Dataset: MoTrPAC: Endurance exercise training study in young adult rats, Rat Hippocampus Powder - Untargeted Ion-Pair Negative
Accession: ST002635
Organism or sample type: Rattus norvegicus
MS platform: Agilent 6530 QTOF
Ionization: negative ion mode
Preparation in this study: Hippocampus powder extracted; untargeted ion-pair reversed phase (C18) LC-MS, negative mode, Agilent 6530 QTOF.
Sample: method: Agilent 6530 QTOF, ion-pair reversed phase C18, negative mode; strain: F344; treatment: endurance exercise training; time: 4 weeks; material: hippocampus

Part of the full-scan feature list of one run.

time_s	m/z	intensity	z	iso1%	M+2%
822	865.063	1.9e3	-	-	-
822	690.043	1.9e3	-	-	-
822	722.034	1.7e3	-	-	-
822	680.034	1.7e3	-	-	-
822	599.009	1.7e3	-	-	-
822	864.065	1.6e3	-	-	-
822	862.065	1.5e3	-	-	-
822	692.044	1.4e3	-	-	-
822	652.037	1.3e3	-	-	-
822	946.073	1.1e3	-	-	-
823	727.035	3.2e3	-	-	-
823	720.037	2.1e3	-	-	-
823	828.059	1.9e3	-	-	-
823	810.051	1.9e3	-	-	-
823	782.049	1.8e3	-	-	-
823	812.058	1.8e3	-	-	-
823	748.054	1.7e3	-	-	-
823	704.042	1.5e3	-	-	-
823	900.066	1.3e3	-	-	-
824	656.831	4.0e3	-	-	-
824	757.526	3.1e3	1	43	-
824	789.045	2.7e3	-	-	-
824	786.054	2.3e3	-	-	-
824	837.059	2.3e3	-	-	-
824	816.062	2.0e3	-	-	-
824	808.049	1.9e3	-	-	-
824	866.062	1.9e3	-	-	-
824	776.043	1.8e3	-	-	-
824	726.035	1.8e3	-	-	-
824	897.045	1.6e3	-	-	-
824	880.067	1.5e3	-	-	-
824	636.021	1.5e3	-	-	-
824	848.058	1.4e3	-	-	-
824	876.070	1.4e3	-	-	-
824	908.068	1.3e3	-	-	-
824	923.056	1.3e3	-	-	-
824	949.060	1.2e3	-	-	-
825	525.342	4.6e3	1	27	-
825	746.042	2.3e3	-	-	-
825	760.043	2.1e3	-	-	-
825	706.034	1.8e3	-	-	-
825	778.046	1.8e3	-	-	-
825	834.061	1.7e3	-	-	-
825	814.048	1.7e3	-	-	-
825	770.061	1.7e3	-	-	-
825	830.058	1.6e3	-	-	-
825	796.064	1.6e3	-	-	-
825	832.590	1.3e3	-	-	-
825	915.058	1.2e3	-	-	-
825	904.074	1.2e3	-	-	-
825	500.251	1.2e3	-	-	-
825	115.921	1.1e3	-	-	-
826	796.495	2.9e3	1	48	-
826	995.659	2.3e3	1	61	-
826	675.029	2.2e3	-	-	-
826	800.057	2.2e3	-	-	-
826	728.042	1.9e3	-	-	-
826	567.390	1.9e3	-	-	-
826	742.051	1.8e3	-	-	-
826	985.014	1.5e3	-	-	-
826	870.061	1.3e3	-	-	-
827	141.017	4.9e3	-	-	-
827	752.053	2.2e3	-	-	-
827	782.481	2.0e3	-	-	-
827	804.057	2.0e3	-	-	-
827	748.045	1.9e3	-	-	-
827	826.040	1.9e3	-	-	-
827	738.043	1.8e3	-	-	-
827	877.061	1.7e3	-	-	-
827	685.025	1.6e3	-	-	-
827	714.036	1.6e3	-	-	-
827	867.060	1.6e3	-	-	-
827	653.019	1.5e3	-	-	-
827	589.015	1.3e3	-	-	-
827	662.031	1.2e3	-	-	-
827	585.017	1.2e3	-	-	-
827	933.068	1.2e3	-	-	-
828	788.056	2.2e3	-	-	-
828	806.052	2.2e3	-	-	-
828	797.061	2.0e3	-	-	-
828	837.046	2.0e3	-	-	-
828	835.045	1.9e3	-	-	-
828	895.058	1.8e3	-	-	-
828	832.069	1.7e3	-	-	-
828	621.025	1.7e3	-	-	-
828	835.569	1.7e3	-	-	-
828	824.057	1.6e3	-	-	-
828	645.020	1.6e3	-	-	-
828	920.067	1.5e3	-	-	-
828	858.070	1.4e3	-	-	-
828	593.018	1.4e3	-	-	-
828	702.030	1.4e3	-	-	-
828	917.065	1.2e3	-	-	-
829	327.196	2.7e3	-	-	-
829	868.063	2.7e3	-	-	-
829	862.055	1.7e3	-	-	-
829	665.022	1.6e3	-	-	-
829	782.059	1.5e3	-	-	-
829	684.045	1.4e3	-	-	-
829	712.413	1.4e3	-	-	-
829	894.062	1.3e3	-	-	-
829	931.062	1.3e3	-	-	-
829	643.018	1.2e3	-	-	-
829	718.035	1.2e3	-	-	-
829	922.077	1.2e3	-	-	-
830	231.944	2.4e3	-	-	-
830	774.057	1.8e3	-	-	-
830	723.032	1.6e3	-	-	-
830	846.072	1.5e3	-	-	-
830	617.013	1.4e3	-	-	-
830	768.058	1.4e3	-	-	-
830	611.021	1.3e3	-	-	-
831	771.038	2.5e3	-	-	-
831	496.309	2.1e3	-	-	-
831	696.040	1.6e3	-	-	-
831	750.050	1.6e3	-	-	-
831	860.064	1.5e3	-	-	-
831	872.059	1.4e3	-	-	-
831	694.025	1.4e3	-	-	-
831	736.049	1.3e3	-	-	-
831	902.069	1.1e3	-	-	-
832	287.122	2.2e3	-	-	-
832	783.050	1.9e3	-	-	-
832	762.055	1.6e3	-	-	-
832	514.360	1.6e3	-	-	-
832	802.062	1.5e3	-	-	-
832	795.034	1.5e3	-	-	-
832	493.330	1.3e3	-	-	-
832	551.326	1.3e3	-	-	-
832	678.023	1.2e3	-	-	-
832	903.060	1.2e3	-	-	-
833	780.061	2.0e3	-	-	-
833	804.047	1.7e3	-	-	-
833	631.016	1.3e3	-	-	-
833	984.999	1.2e3	-	-	-
833	878.074	1.2e3	-	-	-
833	914.068	1.2e3	-	-	-
834	473.219	2.6e3	-	-	-
834	752.039	1.6e3	-	-	-
834	730.043	1.5e3	-	-	-
834	814.056	1.3e3	-	-	-
835	401.898	3.3e3	-	-	-
835	843.047	1.5e3	-	-	-
835	426.261	1.4e3	-	-	-
835	402.296	1.3e3	-	-	-
835	892.062	1.1e3	-	-	-
836	784.061	1.5e3	-	-	-
836	858.055	1.5e3	-	-	-
836	862.069	1.3e3	-	-	-
836	808.063	1.3e3	-	-	-
836	772.046	1.3e3	-	-	-
836	828.064	1.2e3	-	-	-
836	738.052	1.2e3	-	-	-
836	949.040	1.1e3	-	-	-
837	709.032	1.8e3	-	-	-
837	713.019	1.7e3	-	-	-
837	715.025	1.6e3	-	-	-
837	880.074	1.5e3	-	-	-
837	745.169	1.4e3	-	-	-
837	741.039	1.4e3	-	-	-
837	916.074	1.1e3	-	-	-
837	689.025	1.1e3	-	-	-
838	411.249	3.6e3	-	-	-
838	727.027	1.6e3	-	-	-
838	1181.066	1.5e3	-	-	-
838	860.079	1.3e3	-	-	-
838	798.058	1.3e3	-	-	-
838	770.055	1.2e3	-	-	-
838	399.323	1.1e3	-	-	-
838	975.043	1.1e3	-	-	-
838	551.030	1.1e3	-	-	-
839	1171.060	1.5e3	-	-	-
839	1061.044	1.3e3	-	-	-
839	919.036	1.3e3	-	-	-
839	673.014	1.2e3	-	-	-
840	401.336	1.9e3	-	-	-
840	1169.048	1.7e3	-	-	-
840	1119.053	1.6e3	-	-	-
840	1139.058	1.3e3	-	-	-
840	977.042	1.3e3	-	-	-
840	1043.048	1.2e3	-	-	-
840	969.034	1.2e3	-	-	-
840	987.036	1.1e3	-	-	-
840	1009.045	1.1e3	-	-	-
840	1108.061	1.1e3	-	-	-
840	513.991	1.1e3	-	-	-
841	571.854	3.6e3	-	-	-
841	1083.048	2.0e3	-	-	-
841	1093.049	1.5e3	-	-	-
841	1081.053	1.5e3	-	-	-
841	762.038	1.5e3	-	-	-
841	1037.044	1.5e3	-	-	-
841	782.041	1.3e3	-	-	-
841	711.020	1.1e3	-	-	-
841	941.040	1.1e3	-	-	-
842	472.256	2.2e3	-	-	-
842	1125.046	1.9e3	-	-	-
842	1169.059	1.8e3	1	80	-
842	1115.044	1.8e3	-	-	-
842	1166.054	1.6e3	-	-	-
842	1066.052	1.4e3	-	-	-
842	554.008	1.3e3	-	-	-
842	1023.052	1.3e3	-	-	-
842	1021.044	1.3e3	-	-	-
842	991.036	1.3e3	1	72	-
842	821.041	1.2e3	-	-	-
842	1172.068	1.2e3	-	-	-
842	143.991	1.2e3	-	-	-
842	1144.061	1.1e3	-	-	-
842	848.067	1.1e3	-	-	-
843	996.741	5.0e3	-	-	-
843	826.786	4.8e3	-	-	-
843	911.763	4.6e3	-	-	-
843	1166.695	4.3e3	-	-	-
843	1103.046	2.0e3	-	-	-
843	1005.032	1.8e3	-	-	-
843	1191.057	1.7e3	-	-	-
843	1153.068	1.6e3	1	77	98
843	1069.051	1.5e3	-	-	-
843	1075.048	1.4e3	-	-	-
843	1136.065	1.4e3	-	-	-
843	1188.067	1.1e3	-	-	-
843	911.027	1.1e3	-	-	-
843	1196.078	1.1e3	-	-	-
843	1074.060	1.1e3	-	-	-
844	467.286	3.1e3	-	-	-
844	1123.024	2.4e3	-	-	-
844	1105.052	2.1e3	-	-	-
844	1131.049	2.0e3	-	-	-
844	1175.058	1.9e3	1	69	-
844	1073.042	1.8e3	-	-	-
844	1161.058	1.7e3	-	-	-
844	1137.052	1.6e3	-	-	-
844	390.001	1.5e3	-	-	-
844	1111.054	1.5e3	-	-	-
844	1142.059	1.4e3	-	-	-
844	1048.054	1.3e3	1	101	-
844	1033.046	1.3e3	-	-	-
844	1031.038	1.3e3	-	-	-
844	1064.056	1.1e3	-	-	-
844	1194.080	1.1e3	-	-	-
844	498.291	1.1e3	-	-	-
844	1044.061	1.1e3	-	-	-
844	734.039	1.1e3	-	-	-
845	953.046	2.6e3	-	-	-
845	1183.058	2.1e3	1	53	-
845	1117.051	2.0e3	-	-	-
845	1189.061	1.9e3	-	-	-
845	1167.042	1.9e3	-	-	-
845	1181.048	1.9e3	1	69	-
845	1029.039	1.8e3	-	-	-
845	1147.058	1.8e3	-	-	-
845	1101.054	1.7e3	-	-	-
845	1133.056	1.7e3	-	-	-
845	1196.063	1.6e3	-	-	-
845	826.024	1.6e3	-	-	-
845	1107.057	1.6e3	-	-	-
845	1165.064	1.6e3	-	-	-
845	1085.051	1.5e3	-	-	-
845	1104.068	1.4e3	-	-	-
845	1088.050	1.3e3	-	-	-
845	1025.038	1.2e3	-	-	-
846	1153.050	1.6e3	-	-	-
847	1079.060	1.8e3	-	-	-
847	999.021	1.4e3	-	-	-
848	472.248	3.3e3	-	-	-
848	1131.022	2.2e3	-	-	-
848	1157.019	2.2e3	-	-	-
848	984.995	2.0e3	-	-	-
848	1019.007	1.6e3	-	-	-
849	571.837	3.4e3	-	-	-
849	486.862	2.5e3	-	-	-
849	1179.023	2.3e3	-	-	-
849	1136.017	2.1e3	-	-	-
849	1143.018	2.0e3	1	79	-
849	1194.035	1.8e3	-	-	-
849	1016.021	1.7e3	-	-	-
849	1077.007	1.6e3	-	-	-
849	1142.029	1.5e3	-	-	-
849	1021.013	1.3e3	-	-	-
850	1097.009	2.2e3	-	-	-
850	1117.018	2.0e3	-	-	-
850	1109.016	2.0e3	-	-	-
850	1133.023	1.9e3	-	-	-
850	1079.009	1.9e3	-	-	-
850	469.015	1.8e3	-	-	-
850	1191.025	1.8e3	-	-	-
850	1061.017	1.8e3	-	-	-
850	1087.015	1.8e3	-	-	-
850	1100.033	1.7e3	-	-	-
850	1083.016	1.7e3	-	-	-
850	1160.038	1.4e3	-	-	-
850	1032.028	1.4e3	-	-	-
850	997.012	1.4e3	-	-	-
850	976.011	1.3e3	-	-	-
850	963.009	1.3e3	-	-	-
850	946.019	1.2e3	-	-	-
850	546.249	1.2e3	-	-	-
851	985.031	1.2e3	-	-	-
851	1028.057	1.2e3	-	-	-
852	401.887	2.7e3	-	-	-
852	1147.007	2.4e3	-	-	-
852	1149.023	2.1e3	-	-	-
852	1185.023	2.1e3	-	-	-
852	1169.023	2.1e3	-	-	-
852	1177.015	2.1e3	-	-	-
852	1075.023	2.0e3	-	-	-
852	1069.020	1.9e3	-	-	-
852	1114.033	1.7e3	-	-	-
852	231.937	1.6e3	-	-	-
852	1033.003	1.6e3	-	-	-
852	1037.010	1.5e3	-	-	-
852	387.016	1.4e3	-	-	-
852	952.019	1.3e3	-	-	-
852	481.287	1.2e3	-	-	-
852	1064.034	1.2e3	-	-	-
852	957.012	1.2e3	-	-	-
852	959.013	1.2e3	-	-	-
852	979.004	1.1e3	-	-	-
852	389.990	1.1e3	-	-	-
853	1098.041	1.8e3	-	-	-
853	1041.033	1.7e3	-	-	-
853	1015.014	1.6e3	-	-	-
853	1055.037	1.5e3	-	-	-
854	1081.687	4.6e3	-	-	-
854	953.013	2.5e3	-	-	-
854	1152.042	2.4e3	-	-	-
854	1113.016	2.1e3	-	-	-
854	1101.012	2.1e3	-	-	-
854	1070.025	2.1e3	-	-	-
854	415.343	2.1e3	-	-	-
854	471.990	2.1e3	-	-	-
854	1139.024	2.0e3	-	-	-
854	1171.016	2.0e3	1	88	-
854	494.276	2.0e3	-	-	-
854	1142.053	1.8e3	-	-	-
854	553.991	1.8e3	-	-	-
854	1086.031	1.8e3	-	-	-
854	1082.029	1.8e3	-	-	-
854	1093.009	1.8e3	-	-	-
854	1073.018	1.7e3	-	-	-
854	496.298	1.7e3	-	-	-
854	1065.012	1.7e3	-	-	-
854	1111.027	1.7e3	-	-	-
854	1071.014	1.7e3	-	-	-
854	1192.037	1.6e3	-	-	-
854	1163.023	1.6e3	-	-	-
854	1048.026	1.6e3	-	-	-
854	1084.025	1.6e3	-	-	-
854	1187.071	1.6e3	-	-	-
854	407.254	1.6e3	-	-	-
854	1002.021	1.3e3	-	-	-
854	973.011	1.3e3	-	-	-
854	1013.005	1.2e3	-	-	-
854	143.987	1.2e3	-	-	-
854	975.010	1.2e3	-	-	-
855	1164.036	2.1e3	-	-	-
855	1168.036	2.1e3	-	-	-
855	1165.018	1.9e3	-	-	-
855	1175.028	1.9e3	1	108	-
855	1080.030	1.8e3	-	-	-
855	1170.046	1.8e3	-	-	-
855	1068.036	1.7e3	-	-	-
855	1066.050	1.7e3	-	-	-
855	1006.019	1.5e3	-	-	-
855	986.019	1.4e3	-	-	-
855	498.291	1.3e3	-	-	-
856	1183.017	2.2e3	1	71	-
856	1196.029	2.0e3	-	-	-
856	992.999	1.2e3	-	-	-
856	469.269	1.1e3	-	-	-
857	1126.017	2.1e3	-	-	-
857	1082.011	2.0e3	-	-	-
857	1120.012	2.0e3	-	-	-
857	1133.007	1.8e3	-	-	-
857	1054.018	1.6e3	-	-	-
857	1010.008	1.5e3	-	-	-
857	986.990	1.2e3	-	-	-
857	510.997	1.2e3	-	-	-
857	943.007	1.1e3	-	-	-
858	1018.029	1.6e3	-	-	-
859	1154.025	2.1e3	-	-	-
859	1158.024	1.9e3	1	84	-
859	1145.005	1.8e3	-	-	-
859	1136.019	1.7e3	-	-	-
860	1148.023	2.5e3	-	-	-
860	1193.021	2.2e3	-	-	-
860	1138.028	2.2e3	-	-	-
860	1106.017	2.1e3	-	-	-
860	1091.010	2.1e3	-	-	-
860	1187.021	2.0e3	-	-	-
860	1102.017	2.0e3	-	-	-
860	1102.994	1.9e3	-	-	-
860	1030.008	1.8e3	-	-	-
860	1129.011	1.8e3	-	-	-
860	1026.024	1.7e3	-	-	-
860	1147.016	1.6e3	-	-	-
860	1073.007	1.6e3	-	-	-
860	1063.008	1.5e3	-	-	-
860	1014.993	1.5e3	-	-	-
